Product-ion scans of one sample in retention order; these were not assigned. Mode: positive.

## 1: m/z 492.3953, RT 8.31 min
BEGIN PEAKS
* 191.1914 17.7
* 192.1096 23.8
* 362.1164 14.0
* 391.3673 14.0
* 415.4861 19.1
* 432.1955 19.6
* 433.2885 42.3
* 434.4246 74.8
* 436.0512 17.1
* 447.4002 51.8
* 456.2413 22.5
* 457.2997 15.2
* 463.6953 25.1
* 468.7370 24.8
* 473.4119 27.5
* 474.3028 100.0
* 475.2500 71.2
* 481.3659 16.8
END PEAKS

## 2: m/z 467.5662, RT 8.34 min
BEGIN PEAKS
* 120.0744 17.7
* 121.0743 21.9
* 167.0852 100.0
END PEAKS

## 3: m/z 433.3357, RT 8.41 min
BEGIN PEAKS
* 133.1082 17.3
* 136.1059 4.2
* 162.1105 18.6
* 163.1168 64.4
* 164.1006 4.4
* 191.1117 7.7
* 204.0991 6.0
* 205.1051 100.0
* 206.1113 97.9
* 223.1380 59.6
* 372.3086 5.8
* 373.3152 22.2
END PEAKS

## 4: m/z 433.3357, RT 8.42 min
BEGIN PEAKS
* 133.0587 8.4
* 205.0892 13.6
* 206.0937 11.0
* 223.0989 100.0
* 372.2963 4.4
* 373.2801 15.0
* 400.2806 21.2
* 401.2853 60.9
* 414.3814 12.8
* 415.4110 30.7
END PEAKS

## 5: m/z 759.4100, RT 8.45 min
BEGIN PEAKS
* 184.0732 7.2
* 241.0623 6.1
* 245.0938 10.5
* 283.2628 4.7
* 371.1984 5.3
* 401.2086 100.0
* 701.3573 44.0
END PEAKS

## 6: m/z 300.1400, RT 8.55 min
BEGIN PEAKS
* 258.3036 4.0
* 282.2393 20.1
* 283.2041 100.0
END PEAKS

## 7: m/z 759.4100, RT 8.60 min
BEGIN PEAKS
* 133.0856 10.9
* 184.0734 7.5
* 241.0609 4.9
* 245.0927 7.4
* 283.2631 100.0
* 284.2661 23.8
* 371.1955 4.7
* 401.2086 69.8
* 701.3583 25.6
END PEAKS

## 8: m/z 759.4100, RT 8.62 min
BEGIN PEAKS
* 283.2023 12.4
* 700.7043 11.1
* 701.4390 100.0
* 741.5266 23.0
* 742.5721 10.5
END PEAKS

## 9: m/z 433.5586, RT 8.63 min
BEGIN PEAKS
* 114.0662 4.8
* 133.0831 100.0
* 133.1080 15.4
END PEAKS

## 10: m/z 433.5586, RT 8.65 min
BEGIN PEAKS
* 133.0769 100.0
END PEAKS

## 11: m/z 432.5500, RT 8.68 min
BEGIN PEAKS
* 132.0989 5.2
* 133.0747 100.0
* 166.0513 4.4
* 415.2868 9.0
END PEAKS

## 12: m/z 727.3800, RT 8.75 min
BEGIN PEAKS
* 385.2193 9.5
* 409.4669 8.9
* 609.2621 9.6
* 610.9323 8.2
* 631.4545 8.7
* 639.3049 11.9
* 642.4156 12.8
* 645.3456 12.2
* 651.6058 7.5
* 655.7952 10.3
* 667.4123 34.6
* 668.4357 15.4
* 669.4780 100.0
* 671.4167 20.8
* 683.4011 12.7
* 691.4592 11.4
* 709.3456 37.8
* 710.4585 16.1
END PEAKS

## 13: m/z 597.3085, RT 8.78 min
BEGIN PEAKS
* 183.9596 15.7
* 295.1502 11.0
* 423.3534 10.6
* 455.2484 13.2
* 467.3057 14.9
* 481.3186 11.0
* 483.5229 10.6
* 507.2652 20.8
* 509.2611 12.4
* 515.1745 13.5
* 537.0646 72.7
* 538.2811 21.0
* 539.2048 53.6
* 547.6129 13.8
* 552.6509 11.1
* 560.7756 18.8
* 578.6472 49.1
* 579.3339 100.0
END PEAKS

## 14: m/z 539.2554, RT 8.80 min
BEGIN PEAKS
* 131.0376 5.0
* 159.0593 46.7
* 175.0221 15.1
* 231.0797 30.5
* 253.1128 16.1
* 483.2025 100.0
END PEAKS

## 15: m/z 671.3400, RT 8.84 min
BEGIN PEAKS
* 181.0261 20.0
* 182.0297 6.1
* 245.0940 5.2
* 283.1092 8.2
* 284.1118 9.1
* 313.1200 18.8
* 314.1230 19.7
* 315.1258 9.4
* 369.1826 52.2
* 370.1859 80.8
* 371.1888 44.1
* 557.2082 8.2
* 558.2099 38.1
* 559.2120 51.0
* 613.2671 5.9
* 614.2720 57.9
* 615.2749 100.0
* 671.3377 56.1
END PEAKS

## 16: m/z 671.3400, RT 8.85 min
BEGIN PEAKS
* 369.1587 4.2
* 370.1753 7.0
* 558.2242 6.6
* 559.1995 5.1
* 613.5939 18.4
* 614.3405 100.0
* 615.2377 89.1
* 653.4091 4.2
* 654.4387 5.1
END PEAKS

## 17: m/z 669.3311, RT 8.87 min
BEGIN PEAKS
* 181.0262 19.6
* 245.0941 8.0
* 283.1096 12.4
* 313.1203 32.3
* 369.1830 100.0
* 501.1443 4.1
* 557.2064 56.8
* 613.2694 90.2
* 669.3320 40.0
END PEAKS

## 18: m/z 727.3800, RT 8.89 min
BEGIN PEAKS
* 573.4685 27.4
* 584.6536 9.3
* 615.1821 20.0
* 629.2829 15.7
* 642.1616 29.0
* 642.9263 10.0
* 666.6729 10.9
* 667.4456 31.9
* 668.6155 44.8
* 669.4794 100.0
* 683.1309 13.5
* 690.4693 9.0
* 691.3066 10.1
* 698.4444 11.3
* 701.9620 9.4
* 707.7664 10.5
* 709.2588 65.5
* 710.3989 9.1
END PEAKS

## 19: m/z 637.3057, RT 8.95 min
BEGIN PEAKS
* 337.0240 7.2
* 353.1877 6.1
* 393.0865 16.3
* 469.1176 4.6
* 525.1792 38.7
* 581.2413 100.0
* 637.2977 11.3
END PEAKS

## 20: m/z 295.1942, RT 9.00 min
BEGIN PEAKS
* 109.1233 5.8
* 123.1436 14.6
* 151.1215 7.8
* 191.1010 5.2
* 199.0375 4.9
* 207.1942 13.2
* 235.2393 26.0
* 237.0032 10.0
* 245.2370 5.7
* 249.2654 12.8
* 251.2008 7.2
* 252.2378 27.3
* 253.1048 7.7
* 259.1207 13.3
* 263.2094 26.9
* 267.2087 5.3
* 277.1537 100.0
* 278.1876 18.6
END PEAKS

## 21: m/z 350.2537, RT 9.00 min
BEGIN PEAKS
* 115.0937 14.8
* 133.1044 7.4
* 143.0888 15.6
* 171.1201 100.0
* 218.1573 7.3
* 350.2545 9.0
END PEAKS

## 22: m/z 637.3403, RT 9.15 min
BEGIN PEAKS
* 165.0313 14.0
* 241.0629 7.6
* 297.1253 12.1
* 353.1879 100.0
* 393.0871 5.8
* 525.1597 8.5
* 525.2253 22.0
* 581.2199 15.0
* 581.2859 84.9
* 637.3436 95.1
END PEAKS

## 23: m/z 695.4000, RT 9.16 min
BEGIN PEAKS
* 353.1871 7.1
* 581.2789 17.2
* 637.3418 100.0
* 695.3935 42.9
END PEAKS

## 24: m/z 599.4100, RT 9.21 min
BEGIN PEAKS
* 133.0863 4.0
* 219.1743 93.0
* 220.1778 100.0
* 221.1811 33.8
* 543.1852 4.6
END PEAKS

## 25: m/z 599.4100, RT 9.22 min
BEGIN PEAKS
* 219.1650 87.9
* 220.1621 100.0
* 221.1557 37.5
* 525.3567 4.8
* 526.2690 8.3
* 539.1132 4.2
* 581.4501 23.8
* 582.3675 39.6
* 599.4163 9.6
END PEAKS

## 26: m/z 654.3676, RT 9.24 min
BEGIN PEAKS
* 436.2464 4.9
* 594.3333 6.1
* 596.2738 5.2
* 598.3814 4.2
* 619.3188 4.3
* 635.8791 5.1
* 636.6600 12.0
* 637.3583 100.0
END PEAKS

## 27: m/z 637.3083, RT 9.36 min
BEGIN PEAKS
* 165.0312 4.9
* 337.0240 11.2
* 353.1877 19.7
* 393.0865 25.7
* 469.1172 7.2
* 525.1792 48.0
* 581.2405 100.0
END PEAKS

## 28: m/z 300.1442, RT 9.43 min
BEGIN PEAKS
* 240.1700 6.6
* 241.1298 6.8
* 254.1922 6.0
* 265.1076 4.3
* 282.1712 37.1
* 283.2013 100.0
END PEAKS

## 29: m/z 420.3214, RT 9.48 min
BEGIN PEAKS
* 114.9973 9.7
* 123.0369 8.2
* 181.2278 7.8
* 243.1488 7.6
* 276.0504 11.3
* 333.1076 7.7
* 335.1381 18.6
* 339.1209 8.3
* 359.2717 8.4
* 360.2408 25.2
* 361.2202 19.7
* 362.3159 14.4
* 363.2302 14.5
* 367.2237 8.3
* 379.1150 7.7
* 385.1701 28.1
* 402.4070 49.4
* 403.2353 100.0
END PEAKS

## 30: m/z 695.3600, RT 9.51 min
BEGIN PEAKS
* 152.0757 5.8
* 184.0731 100.0
* 185.0767 11.4
* 322.9690 5.9
* 439.2065 6.1
* 579.5400 6.9
* 596.4968 7.5
* 656.5156 7.3
END PEAKS

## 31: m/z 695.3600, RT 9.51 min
BEGIN PEAKS
* 183.9877 100.0
* 185.2154 9.2
* 361.2535 8.8
* 413.9173 9.4
* 421.3665 9.7
* 467.2529 9.0
* 565.4305 11.7
* 610.1761 18.8
* 619.1334 11.5
* 632.2917 9.1
* 635.2269 35.4
* 637.4078 42.7
* 651.4226 15.1
* 659.2285 12.7
* 663.6572 13.4
* 667.0609 8.9
* 677.2090 55.7
* 678.4930 19.7
END PEAKS

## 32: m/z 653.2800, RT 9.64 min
BEGIN PEAKS
* 369.1967 10.2
* 541.1350 10.0
* 597.2159 100.0
END PEAKS

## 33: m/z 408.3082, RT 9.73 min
BEGIN PEAKS
* 94.0260 11.5
* 101.0599 5.0
* 104.0133 5.1
* 107.8856 5.5
* 150.0880 8.0
* 156.0642 5.6
* 164.1047 9.4
* 178.1208 12.0
* 192.1364 9.0
* 200.8598 5.4
* 221.1749 13.1
* 248.1625 45.5
* 249.1651 42.2
* 250.1783 80.9
* 266.1726 100.0
* 267.1760 85.0
* 268.1763 18.9
* 390.2998 10.4
END PEAKS

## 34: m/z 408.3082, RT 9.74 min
BEGIN PEAKS
* 220.1409 16.7
* 221.1877 82.0
* 222.1483 18.0
* 248.1338 9.6
* 249.1881 31.9
* 250.2015 100.0
* 266.1613 67.9
* 267.1775 6.8
* 294.2056 5.2
* 334.2857 6.7
* 348.0946 4.5
* 362.3027 64.6
* 390.2894 14.8
* 391.2564 10.3
* 406.3059 36.4
END PEAKS

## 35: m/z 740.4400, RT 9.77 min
BEGIN PEAKS
* 184.0733 21.3
* 369.1826 100.0
* 447.1698 26.2
* 621.3111 5.0
* 653.3391 6.9
END PEAKS

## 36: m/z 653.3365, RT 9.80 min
BEGIN PEAKS
* 181.0261 21.2
* 369.1827 100.0
* 447.1698 30.6
* 597.2737 6.9
* 621.3107 6.5
* 653.3381 13.7
END PEAKS

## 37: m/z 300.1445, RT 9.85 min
BEGIN PEAKS
* 90.0910 3.0
* 255.2318 73.3
* 300.1449 100.0
END PEAKS

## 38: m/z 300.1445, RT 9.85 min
BEGIN PEAKS
* 72.1033 39.1
* 255.2485 100.0
* 283.1766 5.4
END PEAKS

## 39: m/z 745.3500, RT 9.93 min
BEGIN PEAKS
* 97.1003 5.0
* 119.9695 4.9
* 133.0866 10.6
* 145.8870 5.6
* 184.0741 23.0
* 271.1142 5.8
* 387.0906 5.4
* 387.1475 9.3
* 534.1980 7.0
* 575.1702 9.7
* 631.2352 74.5
* 687.2981 100.0
* 739.0821 4.6
* 745.3411 18.2
END PEAKS

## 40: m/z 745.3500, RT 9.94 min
BEGIN PEAKS
* 687.2675 100.0
* 727.5421 11.4
* 728.5474 10.2
END PEAKS

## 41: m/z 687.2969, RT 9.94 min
BEGIN PEAKS
* 198.9924 27.9
* 331.0863 32.7
* 387.1493 78.4
* 519.1104 19.3
* 575.1732 92.7
* 631.2358 100.0
* 687.2985 19.3
END PEAKS

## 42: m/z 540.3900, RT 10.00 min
BEGIN PEAKS
* 104.1068 32.5
* 105.1100 12.3
* 184.0733 100.0
* 185.0769 35.1
* 186.0777 24.5
* 522.3832 10.2
* 540.3931 25.5
END PEAKS

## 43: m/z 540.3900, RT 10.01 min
BEGIN PEAKS
* 184.0574 17.8
* 185.0748 7.3
* 186.0051 4.0
* 520.4156 4.0
* 521.4645 19.7
* 522.4091 100.0
* 523.3652 6.1
END PEAKS

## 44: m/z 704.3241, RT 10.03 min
BEGIN PEAKS
* 184.0775 6.6
* 561.4040 8.1
* 569.3776 5.6
* 619.2237 5.7
* 648.2582 13.3
* 686.6186 14.0
* 687.3652 100.0
* 695.2833 99.7
* 696.2128 19.3
END PEAKS

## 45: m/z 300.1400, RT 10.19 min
BEGIN PEAKS
* 212.1751 4.4
* 240.2058 6.7
* 254.2765 6.4
* 258.1725 5.7
* 259.1236 8.1
* 282.1731 35.6
* 283.2534 100.0
* 283.8677 4.9
END PEAKS

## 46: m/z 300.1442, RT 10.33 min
BEGIN PEAKS
* 240.1337 6.6
* 241.1896 4.0
* 254.1777 10.1
* 255.1714 5.3
* 259.0474 4.7
* 264.2632 5.4
* 282.1795 34.5
* 283.1504 100.0
END PEAKS

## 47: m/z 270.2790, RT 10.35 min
BEGIN PEAKS
* 228.1508 100.0
* 234.2805 4.4
* 252.1364 18.3
* 253.2014 10.7
END PEAKS

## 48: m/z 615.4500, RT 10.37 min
BEGIN PEAKS
* 607.0938 100.0
END PEAKS

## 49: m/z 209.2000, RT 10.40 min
BEGIN PEAKS
* 135.0448 7.3
* 139.1658 20.0
* 149.0574 55.0
* 151.1022 8.6
* 153.0699 6.5
* 163.1372 10.1
* 167.1234 49.5
* 173.1056 7.8
* 191.0721 100.0
END PEAKS

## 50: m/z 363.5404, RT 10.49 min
BEGIN PEAKS
* 90.1260 100.0
* 111.1191 37.9
* 113.9718 34.5
* 116.9703 33.6
* 186.9086 39.4
* 205.0241 41.9
* 295.7096 33.6
* 346.4125 47.0
* 346.4296 56.1
END PEAKS

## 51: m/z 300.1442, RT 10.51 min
BEGIN PEAKS
* 182.0516 4.7
* 225.0972 6.1
* 240.1871 8.3
* 241.2004 5.8
* 242.1945 4.9
* 254.2701 6.1
* 258.2465 5.0
* 265.2646 4.4
* 282.2923 35.5
* 283.2090 100.0
* 283.9099 5.3
END PEAKS

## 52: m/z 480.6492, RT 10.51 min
BEGIN PEAKS
* 133.1275 8.3
* 134.1336 100.0
* 162.1427 26.2
* 163.1490 24.5
* 167.9936 49.1
* 180.1755 36.2
* 462.2496 6.6
END PEAKS

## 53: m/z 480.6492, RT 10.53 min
BEGIN PEAKS
* 134.0628 22.4
* 167.9653 18.9
* 180.0831 6.2
* 351.1287 5.5
* 395.0800 5.4
* 420.3855 10.9
* 421.1553 19.2
* 422.1056 10.7
* 423.0968 7.3
* 435.4415 15.9
* 437.0845 6.2
* 444.2176 6.2
* 445.1735 6.9
* 461.7934 12.8
* 462.4010 100.0
* 463.4022 83.4
* 464.4869 11.3
* 471.8368 6.7
END PEAKS

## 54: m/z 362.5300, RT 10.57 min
BEGIN PEAKS
* 90.1259 70.2
* 100.1127 52.2
* 156.1388 77.5
* 196.8212 58.0
* 204.9405 73.8
* 211.0737 75.6
* 212.0780 100.0
* 294.3183 66.9
* 306.1295 73.4
END PEAKS

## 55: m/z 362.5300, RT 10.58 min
BEGIN PEAKS
* 97.1323 28.4
* 99.1258 23.8
* 115.0873 26.1
* 125.1339 20.6
* 156.8449 37.9
* 219.0738 20.9
* 250.2737 20.9
* 275.0975 22.5
* 285.1122 29.2
* 289.2438 21.2
* 302.2652 64.3
* 302.9737 61.1
* 305.1192 53.6
* 306.0958 100.0
* 307.2060 21.3
* 319.0090 39.1
* 326.2729 23.0
* 327.1193 60.2
END PEAKS

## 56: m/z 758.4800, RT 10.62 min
BEGIN PEAKS
* 219.0991 7.3
* 281.0869 11.7
* 374.2357 14.8
* 429.0345 9.9
* 503.1987 14.6
* 505.2066 100.0
* 656.8940 8.4
* 673.3860 12.1
* 674.2183 6.8
* 698.2755 20.8
* 699.2717 13.6
* 700.2226 14.3
* 701.2798 20.5
* 702.4485 33.7
* 722.3290 13.5
* 723.2180 11.2
* 740.3859 14.4
* 741.4219 38.1
END PEAKS

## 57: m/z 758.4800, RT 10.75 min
BEGIN PEAKS
* 120.9656 21.3
* 184.0727 19.0
* 219.1744 49.6
* 221.0855 16.1
* 269.1480 12.9
* 281.0507 25.4
* 283.2616 29.9
* 299.0614 21.6
* 350.3016 12.6
* 355.0714 16.6
* 374.2064 46.9
* 385.2755 25.0
* 407.2574 48.1
* 415.0377 21.8
* 505.2308 81.5
* 658.1770 12.7
* 699.9188 100.0
* 700.9281 27.3
END PEAKS

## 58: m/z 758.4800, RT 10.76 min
BEGIN PEAKS
* 219.2185 8.4
* 281.0751 18.1
* 374.2310 14.2
* 429.1179 14.2
* 431.1684 10.8
* 503.1161 9.0
* 505.2708 55.5
* 539.3770 7.1
* 673.0105 9.8
* 674.0300 10.8
* 696.0708 7.0
* 698.7444 45.1
* 699.9244 100.0
* 700.9697 46.0
* 722.2576 8.2
* 723.4241 10.2
* 740.4748 25.0
* 741.6033 25.5
END PEAKS

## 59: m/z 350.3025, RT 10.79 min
BEGIN PEAKS
* 143.1424 5.5
* 144.1057 5.1
* 171.0813 100.0
* 218.0714 88.1
* 332.3271 7.7
END PEAKS

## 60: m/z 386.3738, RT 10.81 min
BEGIN PEAKS
* 169.0164 14.3
* 197.2341 6.8
* 211.0173 6.4
* 239.1935 7.1
* 255.0993 21.3
* 295.2542 7.7
* 312.3190 6.2
* 326.2896 15.2
* 327.2650 10.4
* 329.2340 10.5
* 331.1373 31.8
* 340.2000 7.6
* 341.1805 7.5
* 350.7253 16.1
* 351.3489 11.5
* 368.2009 55.6
* 369.1046 100.0
* 370.2025 8.8
END PEAKS

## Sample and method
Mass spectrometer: LTQ Velos ETD
Study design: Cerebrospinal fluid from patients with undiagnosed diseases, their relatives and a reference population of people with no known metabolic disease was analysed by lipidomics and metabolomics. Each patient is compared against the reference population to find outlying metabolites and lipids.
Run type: pooled QC
Method: LC-MS/MS lipidomics, positive mode
Project: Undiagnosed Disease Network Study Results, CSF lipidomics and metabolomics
